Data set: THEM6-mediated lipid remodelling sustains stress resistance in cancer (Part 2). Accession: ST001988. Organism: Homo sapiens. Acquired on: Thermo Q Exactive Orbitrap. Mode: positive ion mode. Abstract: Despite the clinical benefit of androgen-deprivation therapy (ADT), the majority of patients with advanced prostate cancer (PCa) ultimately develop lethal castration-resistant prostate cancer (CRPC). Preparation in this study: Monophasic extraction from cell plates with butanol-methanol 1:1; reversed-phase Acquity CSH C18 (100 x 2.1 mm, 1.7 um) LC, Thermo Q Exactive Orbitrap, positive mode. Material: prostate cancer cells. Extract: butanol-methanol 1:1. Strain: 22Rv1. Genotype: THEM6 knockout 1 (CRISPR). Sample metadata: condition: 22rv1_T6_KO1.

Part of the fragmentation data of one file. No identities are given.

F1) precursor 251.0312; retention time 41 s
59.0493	16
59.9029	8
80.9214	9
98.9842	49
114.8929	18
118.0663	9
118.9407	35
190.9990	69
209.0091	138
251.0305	999

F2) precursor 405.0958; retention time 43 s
104.1070	421
162.9558	89
222.0292	999

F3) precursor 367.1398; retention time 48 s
104.1071	593
184.0734	999
367.1400	115

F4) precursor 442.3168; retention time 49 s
56.9122	185
144.1120	200
211.0138	214
267.1224	190
268.0927	218
285.1328	999
355.7617	246
389.9779	222

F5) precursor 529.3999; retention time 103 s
184.0733	999

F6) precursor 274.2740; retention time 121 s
60.0389	10
138.5076	11
274.2738	999

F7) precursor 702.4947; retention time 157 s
58.9361	693
77.9442	730
83.9473	735
95.9697	747
313.7717	946
323.1824	954
341.6830	810
540.1979	999

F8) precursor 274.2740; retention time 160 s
88.0756	9
97.5830	10
141.3150	10
274.2740	999

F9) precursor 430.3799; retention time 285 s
73.8988	19
164.0834	138
165.0908	292
205.1225	57
252.9184	222
270.9291	98
311.2949	94
332.8851	91
350.8938	36
430.3806	999

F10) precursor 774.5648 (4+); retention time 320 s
218.7762	146
243.8332	193
253.5091	174
288.4181	176
294.7532	172
501.7898	195
578.7319	292
774.5648	999
1042.0537	228
1256.3903	230
2196.6865	314

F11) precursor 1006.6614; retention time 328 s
321.1330	418
352.1140	116
377.1949	660
415.1744	784
418.4878	117
469.1835	249
471.2365	412
487.1959	999
525.2485	219
527.2987	257
543.2563	517
581.3122	406
599.3185	547
635.2519	905
653.2568	884
655.3825	132
675.3452	188
691.3086	607
709.3194	149
711.4443	395
731.4129	217
747.3583	191

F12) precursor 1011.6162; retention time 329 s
74.0766	13
87.8942	14
245.2205	15
394.1796	19
437.4827	20
437.9857	19
465.1277	15
647.9659	15
737.6373	16
955.4686	17
1011.6161	999

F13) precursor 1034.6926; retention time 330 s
215.7699	882
220.9812	963
237.2588	847
283.1258	951
350.0601	976
467.5543	928
522.4585	966
550.8040	998
600.1230	870
756.9726	999

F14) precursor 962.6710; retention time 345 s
78.0175	828
281.9717	938
432.0175	981
705.7425	901
775.2299	999

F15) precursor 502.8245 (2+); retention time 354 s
88.1121	53
164.9299	229
266.8780	170
284.8889	503
306.8702	119
368.8255	253
386.8367	999
404.8481	666

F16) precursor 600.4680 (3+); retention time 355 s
133.0856	113
135.2713	48
142.9769	43
156.5942	43
164.9312	45
177.1119	92
211.4676	47
221.4600	52
223.8089	47
269.4646	49
284.8900	72
386.8374	298
404.8473	999
415.2523	466
451.3371	65
506.5503	68
726.4976	72
873.6021	97
1557.3887	98

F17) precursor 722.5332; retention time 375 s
184.0732	999
406.8113	58
526.7683	63

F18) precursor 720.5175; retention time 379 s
104.1069	137
184.0733	999
468.3067	102
720.5082	127

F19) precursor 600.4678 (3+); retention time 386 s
133.0855	198
177.1118	109
341.3947	52
386.8348	373
404.8481	999
415.2539	395
600.4666	81
615.5439	58
1131.5931	63

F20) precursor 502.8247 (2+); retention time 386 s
78.2727	41
84.2773	43
88.1121	209
164.9292	264
250.8173	43
266.8780	291
284.8886	733
306.8700	155
324.4413	42
368.8262	259
371.8727	43
386.8369	999
404.8479	944

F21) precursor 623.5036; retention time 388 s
71.0856	234
81.0699	319
81.9341	152
85.1013	209
147.1174	196
184.0915	174
206.9739	174
244.8750	178
284.8874	213
364.6595	194
426.8268	230
524.2953	193
618.3444	195
623.4982	999

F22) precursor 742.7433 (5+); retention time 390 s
284.5929	67
284.9834	63
505.0161	75
510.7695	101
528.7805	450
546.7905	999
626.7558	132
644.7680	115
659.0473	81
1085.8036	82
2116.2524	91

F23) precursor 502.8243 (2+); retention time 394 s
88.1122	261
164.9300	196
266.8784	136
284.8893	559
306.8698	161
368.8270	170
386.8367	999
404.8476	826

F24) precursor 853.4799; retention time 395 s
133.9580	57
286.9904	999
346.3560	77
416.2250	72
513.7949	76
579.9725	72
754.8166	86
853.4763	508

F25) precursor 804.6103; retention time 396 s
184.0734	999

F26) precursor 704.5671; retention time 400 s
184.0733	999
185.0768	64
186.0778	43

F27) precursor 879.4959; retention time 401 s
108.9967	60
109.0298	57
114.1174	56
167.9572	62
222.2461	59
286.9900	999
879.5005	590

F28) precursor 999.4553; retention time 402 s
91.0119	56
175.0508	69
286.9901	721
469.4189	64
541.1199	64
541.6846	67
879.4977	999
999.4521	92

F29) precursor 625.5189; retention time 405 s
65.9180	125
69.0700	143
81.0699	284
95.0855	178
101.0128	138
127.8291	130
159.8146	117
207.8811	121
339.2885	279
436.4614	143
625.5190	999

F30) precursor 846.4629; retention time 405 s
91.0743	145
146.9821	278
171.1008	178
275.8240	185
326.3960	183
543.4376	842
667.4297	999
726.4985	990
755.7336	208

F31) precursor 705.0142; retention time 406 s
184.0732	999
185.0767	41

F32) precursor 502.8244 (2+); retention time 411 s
69.8803	47
80.8586	42
88.1122	493
122.6301	44
135.2767	48
164.9303	264
180.9286	53
184.1016	49
266.8789	205
284.8887	698
303.1703	45
306.8697	83
368.8257	234
386.8362	999
404.8480	883
424.5777	50
425.9426	48
500.8999	53
508.8775	47
624.4741	51
738.3247	55
967.8431	59

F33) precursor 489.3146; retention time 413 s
54.4470	15
66.3001	14
104.1500	18
104.2259	18
321.3080	20
489.3148	999

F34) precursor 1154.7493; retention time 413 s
358.8716	578
517.2667	565
579.2183	999
597.7178	567
607.7839	539
635.2791	947

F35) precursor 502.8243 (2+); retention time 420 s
88.1121	316
91.3755	151
164.9301	187
232.7514	42
254.6206	42
266.8781	184
284.8890	541
306.8710	139
368.8276	213
381.6897	41
386.8367	999
404.8472	738

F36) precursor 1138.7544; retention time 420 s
162.0804	46
219.1753	78
305.9405	60
387.9627	48
398.6886	49
415.1767	70
475.2587	58
563.2283	999
573.3971	66
619.2910	491
675.3516	581
729.2869	314
731.4155	622
785.3466	107
787.4730	278
843.5388	80

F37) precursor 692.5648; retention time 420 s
184.0733	999
185.0768	45

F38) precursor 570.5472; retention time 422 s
57.0702	93
67.0544	132
71.0856	178
71.9772	94
79.9087	82
81.0702	89
83.0856	87
89.0595	109
272.2957	165
515.5413	105
570.5506	999

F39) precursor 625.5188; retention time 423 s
84.8846	231
95.0854	280
341.3050	839
625.5145	999

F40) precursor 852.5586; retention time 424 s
70.8634	60
91.3747	367
269.1763	83
283.0181	999
570.5499	142

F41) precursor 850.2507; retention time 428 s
102.1279	155
156.1918	106
210.0482	113
355.0708	999
367.7298	118
371.0996	134

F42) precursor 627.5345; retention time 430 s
49.9998	68
67.0541	90
69.0700	101
81.0700	101
95.0854	102
97.1014	77
109.1010	143
146.9754	81
152.8323	93
230.0057	97
272.9753	101
627.5351	999

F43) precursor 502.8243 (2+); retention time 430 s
88.1121	438
91.3672	214
164.9294	261
263.3499	42
266.8779	201
284.8889	592
306.8704	76
368.8265	226
386.8368	999
404.8475	701

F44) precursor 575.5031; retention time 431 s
57.0703	204
81.0699	277
99.9076	228
313.0534	297
313.2737	466
505.8795	275
573.4700	261
575.5046	999

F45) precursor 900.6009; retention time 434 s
62.9357	55
68.9871	50
331.1084	74
471.8716	69
481.3700	68
900.6016	999

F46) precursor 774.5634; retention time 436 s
184.0734	999

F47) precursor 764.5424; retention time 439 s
184.0734	113
195.0028	999
570.5449	112
764.5469	56

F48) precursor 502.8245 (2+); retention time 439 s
88.1118	380
91.3737	77
164.9299	214
191.4616	42
266.8769	90
284.8889	551
306.8698	158
368.8260	210
382.8624	44
386.8366	999
404.8475	915

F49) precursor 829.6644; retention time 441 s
88.1120	999
119.0149	58
184.0735	299
268.0378	72
372.7490	61
700.6729	64

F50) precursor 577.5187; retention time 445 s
59.9007	100
71.0855	120
81.0700	187
95.0854	236
97.1011	129
109.1009	188
135.1170	118
155.0825	101
252.1707	115
425.6606	150
474.4158	126
577.5179	999

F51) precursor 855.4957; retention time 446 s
70.9796	46
286.9897	999
342.3315	67
460.0598	59
462.9664	63
855.4945	748

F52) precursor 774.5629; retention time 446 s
104.1070	85
184.0732	999
522.3551	150
589.5182	58
774.5616	66

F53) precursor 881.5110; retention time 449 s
286.9900	999
305.0012	42
881.5115	687

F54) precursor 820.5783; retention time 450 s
143.0174	42
168.1651	43
184.0735	999
623.7360	41

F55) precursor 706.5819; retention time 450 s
184.0733	999
185.0768	215
186.0777	174

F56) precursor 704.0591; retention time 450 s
184.0731	999
185.0766	40

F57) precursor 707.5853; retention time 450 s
184.0732	999
185.0767	247
186.0777	175

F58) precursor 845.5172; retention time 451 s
196.9110	60
241.0436	63
261.7239	62
542.4897	525
666.4829	999
725.5596	690

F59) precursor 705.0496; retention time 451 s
184.0733	999
185.0768	169

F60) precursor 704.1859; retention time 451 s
184.0733	999
185.0768	51
